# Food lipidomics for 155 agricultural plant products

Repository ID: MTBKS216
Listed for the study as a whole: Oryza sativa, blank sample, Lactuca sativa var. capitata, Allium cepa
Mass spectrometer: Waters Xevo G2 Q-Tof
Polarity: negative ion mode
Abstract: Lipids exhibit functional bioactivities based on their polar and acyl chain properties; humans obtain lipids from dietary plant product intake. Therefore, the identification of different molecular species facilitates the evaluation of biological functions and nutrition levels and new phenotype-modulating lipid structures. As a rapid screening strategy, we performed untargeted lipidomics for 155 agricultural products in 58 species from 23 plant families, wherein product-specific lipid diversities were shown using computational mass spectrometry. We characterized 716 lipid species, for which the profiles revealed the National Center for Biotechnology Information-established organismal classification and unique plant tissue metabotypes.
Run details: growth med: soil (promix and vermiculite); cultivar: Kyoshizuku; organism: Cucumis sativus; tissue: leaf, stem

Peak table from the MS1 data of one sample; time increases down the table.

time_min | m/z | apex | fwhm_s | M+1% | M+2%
14.30 | 121.0439 | 1.9e2 | 2 | - | -
14.30 | 182.9227 | 2.5e2 | 3 | - | -
14.31 | 180.9223 | 2.9e2 | 3 | - | -
14.32 | 219.8486 | 7.0e2 | 2 | - | -
14.32 | 182.9169 | 2.4e2 | 1 | - | -
14.32 | 210.9525 | 3.4e2 | 5 | - | -
14.33 | 255.8199 | 4.8e2 | 1 | - | -
14.33 | 134.8692 | 2.6e2 | 4 | - | -
14.33 | 214.8804 | 2.4e2 | 3 | - | -
14.33 | 142.8807 | 2.1e2 | 5 | - | -
14.34 | 100.9355 | 3.8e2 | 2 | - | -
14.34 | 199.8079 | 4.1e2 | 3 | - | -
14.34 | 210.9481 | 2.6e2 | 3 | - | -
14.34 | 106.0424 | 2.5e2 | 2 | - | -
14.34 | 137.0116 | 2.0e2 | 2 | - | -
14.35 | 256.9584 | 2.2e2 | 4 | - | -
14.36 | 109.0416 | 6.8e2 | 7 | - | -
14.37 | 187.8639 | 4.2e2 | 9 | - | -
14.37 | 132.8700 | 2.9e2 | 2 | - | -
14.37 | 141.8730 | 2.3e2 | 2 | - | -
14.38 | 100.9348 | 2.9e2 | 2 | - | -
14.38 | 255.8230 | 4.3e2 | 2 | - | -
14.39 | 141.8689 | 2.2e2 | 3 | - | -
14.39 | 180.8429 | 6.9e2 | 6 | - | -
14.39 | 671.4645 | 3.1e2 | 2 | - | -
14.39 | 121.0438 | 2.6e2 | 3 | - | -
14.40 | 206.9755 | 3.0e2 | 2 | - | -
14.40 | 255.8234 | 3.2e2 | 4 | - | -
14.40 | 320.7169 | 2.7e2 | 4 | - | -
14.41 | 134.8665 | 3.2e2 | 6 | - | -
14.41 | 168.8904 | 3.0e2 | 2 | - | -
14.41 | 132.8681 | 2.5e2 | 2 | - | -
14.41 | 303.9344 | 2.2e2 | 4 | - | -
14.41 | 143.8653 | 2.0e2 | 2 | - | -
14.41 | 180.9255 | 2.2e2 | 3 | - | -
14.41 | 116.0263 | 2.0e2 | 2 | - | -
14.42 | 199.8114 | 2.4e2 | 3 | - | -
14.42 | 223.8437 | 2.4e2 | 1 | - | -
14.42 | 170.8792 | 2.2e2 | 4 | - | -
14.43 | 144.8828 | 2.9e2 | 2 | - | -
